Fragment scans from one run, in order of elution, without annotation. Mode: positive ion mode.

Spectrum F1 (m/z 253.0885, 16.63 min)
109.0516 56, 111.0329 34, 123.1327 54, 125.0638 55, 127.0881 38, 137.1251 67, 139.1663 51, 151.1642 99, 175.0896 40, 177.0770 36, 179.2285 90, 183.1273 50, 193.0268 211, 195.0927 279, 196.2092 122, 210.9565 268, 217.1843 172, 235.2094 1000

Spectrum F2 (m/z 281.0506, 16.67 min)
109.0757 45, 123.0627 44, 135.1077 34, 139.0744 33, 149.0652 31, 165.1311 47, 221.1075 32, 223.0763 76, 235.1714 137, 245.2012 237, 263.1849 1000, 264.2330 68

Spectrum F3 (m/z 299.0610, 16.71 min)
115.0702 57, 185.0408 62, 199.0994 127, 211.2063 64, 225.2845 65, 239.2307 60, 240.1930 55, 243.1450 180, 245.2166 126, 246.2316 85, 253.2272 204, 257.1605 123, 263.2953 396, 270.2724 842, 271.2517 457, 281.1157 1000, 282.2114 169, 283.0305 979

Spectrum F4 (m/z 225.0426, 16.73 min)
95.1179 58, 109.1220 83, 112.9747 42, 123.0928 92, 124.0060 72, 125.0641 44, 137.0282 39, 151.0905 59, 154.0410 43, 165.1332 109, 179.1143 59, 183.0663 64, 183.9417 96, 189.1662 162, 206.0401 78, 207.0997 1000, 208.1231 45, 209.0234 208

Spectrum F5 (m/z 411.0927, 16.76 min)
216.9401 231, 256.2757 215, 257.3115 89, 318.2913 83, 323.2919 98, 327.1083 62, 333.2832 78, 351.2109 129, 354.2995 191, 355.2524 78, 365.2644 91, 375.3391 92, 392.2614 979, 393.3203 1000, 394.3357 232, 395.3243 73, 402.2720 79, 402.8985 117

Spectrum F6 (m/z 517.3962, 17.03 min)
140.1070 58, 277.2137 44, 363.2743 226, 388.2819 200, 431.3368 1000, 444.3441 36, 461.3344 40, 487.3987 66, 517.3973 352

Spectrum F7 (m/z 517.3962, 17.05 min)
362.2803 86, 363.2709 52, 364.2787 232, 390.4694 48, 431.3530 1000, 461.3676 173, 487.4413 379, 499.3681 95

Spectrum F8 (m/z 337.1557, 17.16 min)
137.1316 41, 149.0798 31, 179.1700 35, 193.2039 31, 205.0314 31, 215.1935 77, 225.2191 31, 233.2220 44, 249.2973 55, 263.2646 52, 277.2198 101, 279.2868 72, 281.2980 115, 291.3478 91, 295.3479 83, 301.3767 130, 309.3055 37, 319.3261 1000

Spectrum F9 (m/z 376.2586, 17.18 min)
162.8784 57, 209.1383 52, 244.0777 59, 275.1944 66, 278.2459 55, 292.2409 126, 293.2182 461, 294.2328 136, 302.2197 293, 303.2257 62, 316.2023 87, 317.2488 74, 320.3122 150, 332.1824 71, 333.0795 52, 335.1476 67, 358.2835 1000, 359.2658 359

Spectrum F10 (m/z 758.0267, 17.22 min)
183.9906 1000, 281.0564 484, 340.0455 932, 384.9636 347, 429.1307 972, 503.0663 744, 519.2740 447, 673.2549 500, 697.4891 436, 698.4157 335, 700.4377 316, 712.2911 390, 722.0201 356, 723.4785 373, 728.0931 663, 739.5043 909, 740.4193 687, 741.2459 865

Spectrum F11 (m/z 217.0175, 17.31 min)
111.1009 39, 115.1179 79, 123.1026 68, 128.9683 52, 132.9743 40, 135.0029 63, 147.1339 76, 155.0370 333, 157.0577 1000, 158.0041 117, 161.0539 71, 173.1289 548, 175.1506 194, 176.0131 462, 188.1862 43, 189.1498 62, 198.9737 602, 200.0699 46

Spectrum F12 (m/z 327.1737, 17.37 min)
105.0417 112, 169.0586 84, 177.0876 82, 181.0718 119, 205.1248 249, 207.0691 766, 223.1176 86, 225.0957 171, 249.1559 175, 250.9289 971, 267.1467 216, 269.2041 142, 281.1990 83, 284.2834 753, 285.3138 229, 291.2485 155, 309.2234 1000, 310.2507 162

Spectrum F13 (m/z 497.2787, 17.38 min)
184.0733 394, 185.0770 83, 441.2162 162, 497.2792 1000

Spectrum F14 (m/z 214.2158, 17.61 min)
99.0437 11, 113.8779 7, 114.0917 9, 123.0790 7, 141.0007 23, 158.0271 25, 191.0237 41, 198.7997 6, 201.0204 25, 214.2167 1000

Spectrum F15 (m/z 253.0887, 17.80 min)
59.0884 93, 81.0678 55, 95.0485 73, 109.0015 64, 111.0471 79, 123.0415 65, 136.9905 118, 141.1232 63, 151.1374 105, 165.1070 76, 179.1647 57, 193.0627 237, 194.9758 212, 196.1630 87, 207.1383 101, 211.0401 323, 217.1444 110, 235.1826 1000

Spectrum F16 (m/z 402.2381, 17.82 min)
227.9019 65, 271.1543 73, 283.2995 364, 301.1481 102, 308.2675 67, 318.2042 894, 325.2125 66, 330.3976 64, 338.8242 67, 341.3894 62, 342.2960 540, 344.9400 93, 356.3344 81, 360.2335 68, 365.4080 94, 366.3578 62, 384.1841 1000, 385.2075 526

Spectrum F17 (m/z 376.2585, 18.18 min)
193.1222 63, 209.1328 63, 271.2220 59, 275.1736 144, 291.0020 128, 292.1770 135, 293.1963 803, 294.1718 163, 302.2643 520, 316.3918 105, 318.2157 156, 319.3197 70, 320.3276 93, 331.2210 95, 333.9418 81, 358.2786 1000, 359.3117 506, 360.2500 69

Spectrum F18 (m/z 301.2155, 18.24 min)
135.0733 83, 149.0057 339, 160.9449 66, 179.1361 104, 201.0149 75, 203.1098 56, 217.1284 167, 227.1304 179, 231.1689 85, 240.2619 117, 241.1052 95, 243.1097 190, 245.1399 171, 255.2743 55, 259.2789 59, 273.3016 101, 283.2764 1000, 284.2626 70

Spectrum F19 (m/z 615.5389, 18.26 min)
140.0131 41, 364.3308 37, 460.5006 104, 476.4705 390, 477.5548 61, 502.4969 92, 503.4983 1000, 504.4910 158, 598.5989 52

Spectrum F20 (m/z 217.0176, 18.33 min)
95.0126 32, 111.0298 72, 114.0374 48, 128.9260 33, 143.0724 39, 147.1575 134, 155.0402 796, 157.0501 1000, 158.0947 63, 161.1215 96, 173.1304 498, 175.1604 206, 176.0368 242, 189.0808 187, 194.0156 38, 199.0989 869, 200.0927 62

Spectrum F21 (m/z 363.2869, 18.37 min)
88.9277 81, 132.9929 73, 149.1156 54, 177.1275 68, 195.0853 383, 241.1165 57, 247.2166 60, 251.1485 86, 257.2489 84, 303.1003 125, 305.3285 124, 307.1045 1000, 308.1461 53, 317.3534 75, 320.1887 67, 321.1603 61, 345.2185 647, 346.2769 87

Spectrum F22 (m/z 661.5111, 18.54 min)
391.4388 194, 417.4224 158, 474.4526 554, 508.4934 399, 518.3466 438, 522.4632 782, 543.5538 170, 544.4888 135, 549.4600 1000, 556.6357 139, 558.1042 217, 572.5756 149, 575.4730 190, 576.4442 164, 586.5970 147, 603.4984 269, 643.5648 358, 644.6470 157

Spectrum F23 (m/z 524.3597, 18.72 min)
184.0733 1000, 185.0770 219, 186.0777 156

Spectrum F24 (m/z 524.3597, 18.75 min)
183.9781 1000, 184.9698 340, 185.9532 210, 339.2508 39, 506.3531 918

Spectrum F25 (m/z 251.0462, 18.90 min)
95.1296 61, 109.1395 50, 123.1196 94, 137.1381 102, 139.1297 53, 141.0062 56, 151.0717 92, 167.1458 118, 175.0905 115, 177.1632 70, 181.0986 65, 191.1606 263, 194.1690 58, 205.2210 75, 207.2034 67, 209.1741 123, 223.1281 79, 233.2614 1000

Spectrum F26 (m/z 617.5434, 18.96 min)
140.0607 31, 141.0735 32, 461.5551 59, 462.4853 106, 463.4853 41, 476.5014 124, 477.4785 256, 478.4934 120, 502.5321 58, 503.5041 473, 504.4955 1000, 505.4853 440, 601.5955 31

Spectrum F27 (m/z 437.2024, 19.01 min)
153.1676 56, 169.0587 73, 186.9593 168, 293.2532 49, 321.3839 53, 323.1785 61, 325.3979 56, 349.3438 54, 351.7426 49, 353.3208 60, 377.3248 364, 379.2882 132, 381.3345 93, 391.4563 90, 392.4570 58, 401.4823 105, 419.3975 1000, 420.4275 67

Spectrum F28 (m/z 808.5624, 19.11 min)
518.4122 475, 519.3437 865, 544.4084 711, 609.6336 709, 623.6001 630, 705.3088 1000, 706.2488 648, 710.1275 334, 721.4489 416, 724.2866 512, 733.6960 360, 745.3372 337, 746.3382 651, 749.5568 981, 750.4933 546, 772.5932 340, 790.4604 684, 791.3339 719

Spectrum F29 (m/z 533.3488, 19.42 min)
379.3310 114, 391.2580 89, 392.4123 346, 393.3839 161, 413.3130 225, 472.3578 121, 473.3851 262, 474.5012 204, 475.4204 427, 477.3459 288, 487.1589 269, 489.2538 165, 501.3729 150, 515.3377 1000, 516.4454 391, 517.5825 121, 524.7900 368, 525.6309 150

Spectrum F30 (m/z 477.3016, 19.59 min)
93.0698 34, 128.9532 53, 155.0107 43, 164.0089 30, 308.1130 53, 309.1130 56, 314.2766 31, 364.1755 208, 365.1777 291, 377.2560 30, 415.2285 33, 416.2259 138, 421.2392 61, 433.2326 247, 434.2359 1000

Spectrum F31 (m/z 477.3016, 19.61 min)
364.1718 121, 365.1691 172, 416.2568 132, 419.2763 101, 420.2582 309, 421.2329 1000, 433.3319 34, 434.2691 110, 459.3650 139, 460.2522 57

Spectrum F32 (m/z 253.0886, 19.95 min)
59.0232 107, 95.1299 59, 109.1419 64, 123.0428 59, 138.0654 101, 151.0338 189, 165.1528 109, 169.1716 69, 179.1775 63, 183.1681 228, 193.0594 266, 195.0737 308, 196.0914 117, 207.2135 63, 211.0022 341, 217.1578 122, 235.1861 1000, 236.1449 70

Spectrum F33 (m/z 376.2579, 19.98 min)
128.9536 6, 293.1864 8, 302.1866 6, 319.1685 14, 320.1721 9, 376.2591 1000

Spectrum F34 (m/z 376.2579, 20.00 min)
112.9537 99, 159.0691 93, 209.1175 135, 244.0482 93, 263.1819 95, 264.1942 94, 274.0428 92, 290.9837 124, 292.1436 210, 293.1972 739, 294.2794 189, 299.2906 298, 302.2475 240, 316.2001 253, 320.2456 206, 335.1425 96, 358.2598 1000, 359.2647 373

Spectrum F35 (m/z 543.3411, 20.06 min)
215.1713 153, 315.1526 64, 373.2216 97, 419.2442 75, 436.8455 79, 458.3863 250, 460.6688 65, 467.3653 65, 483.2639 255, 485.3611 738, 489.4609 80, 499.2776 70, 500.2176 99, 508.4549 218, 524.7029 141, 525.5994 942, 526.4229 250, 534.9560 1000

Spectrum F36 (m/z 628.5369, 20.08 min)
460.4120 267, 473.3834 30, 583.5170 1000, 628.5378 242

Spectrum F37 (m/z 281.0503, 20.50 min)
95.0754 46, 109.0961 42, 111.1041 54, 123.1379 45, 151.1592 39, 165.1814 49, 175.1397 39, 181.1777 34, 193.0883 34, 207.2174 33, 221.2310 69, 223.1772 32, 245.2030 341, 246.2727 128, 263.2469 1000, 264.2458 294

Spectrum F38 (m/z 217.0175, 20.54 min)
93.1239 49, 111.0377 121, 114.9655 156, 121.0970 59, 129.0940 144, 135.0103 41, 149.0992 50, 155.0484 540, 157.0233 1000, 157.9895 74, 159.1321 118, 173.1208 812, 175.1481 180, 176.0344 313, 189.0518 46, 198.2417 119, 199.1623 807, 200.0566 48

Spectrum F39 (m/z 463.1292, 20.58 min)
177.1968 56, 193.0684 112, 255.1237 196, 305.2920 53, 376.4077 63, 377.8171 79, 381.2620 58, 403.3922 186, 405.4245 135, 407.3892 55, 417.4369 69, 419.3618 126, 420.3583 106, 427.4440 108, 428.4188 56, 444.4234 464, 445.4102 1000, 446.2005 576

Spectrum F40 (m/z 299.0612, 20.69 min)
95.0853 1000, 109.1008 637, 123.1162 354, 135.0815 390, 158.9653 378, 187.1099 559, 201.1286 406, 215.1421 486, 229.1578 443, 243.1368 364, 280.2636 360, 280.3014 401

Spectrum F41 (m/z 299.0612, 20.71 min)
199.1345 85, 215.1893 96, 221.2142 80, 225.1943 94, 239.2395 334, 240.2995 120, 241.1454 87, 253.1942 89, 256.2740 83, 257.2369 135, 263.2074 191, 267.2711 102, 270.3320 272, 271.3195 352, 280.2786 217, 281.2227 1000, 282.2612 356, 283.1694 151

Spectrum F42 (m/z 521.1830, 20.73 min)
349.3365 162, 367.2247 68, 401.3108 76, 433.3718 115, 436.1553 100, 439.2238 65, 446.2722 79, 447.4213 165, 461.3156 274, 463.4002 235, 475.4272 71, 485.5932 109, 489.2754 158, 502.4910 106, 503.4410 1000, 504.4319 438, 511.9995 109, 512.8355 84

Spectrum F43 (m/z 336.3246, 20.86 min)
95.0852 235, 97.1010 140, 109.1010 228, 111.1166 76, 114.0917 83, 121.1009 104, 123.1167 157, 133.1014 79, 135.1167 107, 137.1325 65, 142.1228 76, 147.1161 73, 149.1326 98, 161.1328 94, 175.1483 99, 301.2890 592, 319.2994 978, 336.3240 1000

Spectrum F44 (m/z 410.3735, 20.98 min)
130.1213 34, 148.0240 46, 217.0133 44, 350.3208 1000, 351.2791 43, 352.3164 179, 369.1871 524, 374.4172 39, 392.2794 392, 393.2492 179

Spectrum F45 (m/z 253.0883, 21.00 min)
59.0864 172, 81.0731 69, 95.0363 130, 97.1218 90, 109.0718 137, 123.1081 100, 125.1237 77, 137.0452 92, 151.1372 128, 169.0815 94, 193.0215 286, 195.0245 475, 196.1267 168, 197.0799 104, 207.2286 111, 211.0214 529, 217.1545 214, 235.2075 1000

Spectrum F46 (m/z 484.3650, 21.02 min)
104.0276 1000, 105.0021 422, 106.0757 62, 424.4476 73, 425.2869 43, 426.2845 40, 439.8576 30, 465.4945 61, 466.5060 134, 467.4732 220

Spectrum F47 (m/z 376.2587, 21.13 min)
209.2504 91, 262.2386 95, 291.0251 183, 292.1654 126, 293.2859 686, 302.2384 304, 303.3326 112, 316.2049 113, 317.2364 199, 319.3147 93, 320.2467 145, 330.2765 119, 340.4223 160, 341.2744 94, 348.4232 99, 358.2424 1000, 359.3240 623, 360.1757 239

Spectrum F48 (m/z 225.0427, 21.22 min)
105.0333 74, 123.0812 43, 151.1230 141, 165.0547 109, 165.1371 43, 166.9573 1000, 168.1381 83, 179.1051 48, 182.1534 173, 183.1125 61, 184.8895 114, 184.9692 67, 197.0955 94, 206.1191 45, 207.1500 103, 207.1855 117, 208.1685 69, 209.0293 226

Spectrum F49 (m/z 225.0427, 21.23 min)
97.1147 69, 99.1123 42, 105.1141 69, 123.0432 61, 137.0565 81, 147.1033 71, 151.0996 91, 155.1158 45, 165.1514 66, 168.1162 214, 179.1771 98, 183.1690 142, 184.0828 58, 196.1478 48, 197.1945 96, 207.1566 1000, 209.0311 459, 211.0579 85

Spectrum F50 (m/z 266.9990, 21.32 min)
95.0408 132, 97.1024 101, 109.0857 120, 123.0845 186, 137.0606 88, 151.0665 114, 165.0694 101, 168.9822 211, 179.1695 69, 193.0461 96, 207.1471 158, 209.1025 109, 211.0680 70, 221.1573 107, 231.2550 110, 248.2943 192, 249.1575 1000, 250.1764 89

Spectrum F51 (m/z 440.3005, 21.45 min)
266.2841 665, 267.2876 441, 268.2908 1000, 284.2945 246, 285.2979 187, 286.3012 480, 364.2607 37, 365.2645 42, 366.2669 189, 381.2976 37, 420.2874 33, 422.2928 552, 440.3037 584

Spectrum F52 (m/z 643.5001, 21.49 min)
377.2532 33, 378.2618 16, 445.3160 222, 475.3135 35, 489.3782 91, 501.3777 19, 531.3761 421, 557.4401 118, 643.5013 1000

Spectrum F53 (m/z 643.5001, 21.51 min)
378.2795 53, 445.3755 165, 475.3911 40, 489.4623 51, 501.4135 37, 531.4199 1000, 557.4999 193

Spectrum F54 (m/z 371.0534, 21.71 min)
116.9680 114, 195.0361 1000, 266.9991 163, 268.9497 71, 285.0099 284, 310.9969 99, 329.0075 107, 353.0438 40, 355.0699 482, 371.0556 61

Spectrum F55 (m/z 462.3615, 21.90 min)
145.9968 31, 401.2416 94, 418.2417 64, 419.2511 1000, 462.3609 210

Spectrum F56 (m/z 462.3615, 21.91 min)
309.3636 54, 349.4124 98, 351.3064 193, 377.1097 133, 401.3050 624, 402.3779 113, 405.3936 54, 406.4321 51, 416.1123 56, 418.3720 119, 419.2704 965, 420.3669 79, 427.4193 49, 440.3397 42, 443.4280 142, 444.5406 887, 445.2110 1000, 453.9806 57

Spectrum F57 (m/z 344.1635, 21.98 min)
106.0697 438, 201.1719 96, 217.1212 124, 218.2639 101, 221.2021 134, 231.1784 114, 244.1667 123, 255.2121 92, 272.3184 118, 283.2651 518, 284.2116 155, 288.1032 236, 298.3025 152, 312.2509 96, 325.3826 314, 326.2914 916, 327.2151 1000, 327.8353 94

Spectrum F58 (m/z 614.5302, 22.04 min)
140.0999 53, 363.2292 33, 415.2450 52, 460.5021 164, 461.4291 50, 475.4145 982, 476.4709 94, 501.4119 139, 502.4522 1000, 503.4556 239, 529.4405 49, 530.2831 58, 596.6378 72, 597.5186 228

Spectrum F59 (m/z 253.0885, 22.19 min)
109.0140 82, 111.0974 68, 125.1057 68, 136.9769 95, 151.0535 99, 165.1010 69, 169.0103 83, 175.0589 78, 179.0974 59, 193.0552 257, 195.0667 418, 196.1276 147, 197.1045 61, 207.2129 86, 210.9691 365, 217.1479 62, 235.1234 1000, 236.1247 114

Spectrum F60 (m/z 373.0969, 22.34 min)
90.1232 55, 106.0867 93, 128.9536 135, 149.0605 152, 159.0933 57, 176.9811 56, 197.0420 65, 233.7795 54, 246.9610 111, 268.9958 221, 283.2632 721, 284.2648 112, 285.0120 116, 287.0067 412, 298.2631 59, 355.2643 73, 357.0675 1000, 369.0440 67

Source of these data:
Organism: Homo sapiens
Mass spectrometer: LTQ Orbitrap Velos
Treatment: icMERS-CoV infection
Method: lipidomics, positive mode
Time: 0 hours
Material: Calu-3 2B4 cells
Title: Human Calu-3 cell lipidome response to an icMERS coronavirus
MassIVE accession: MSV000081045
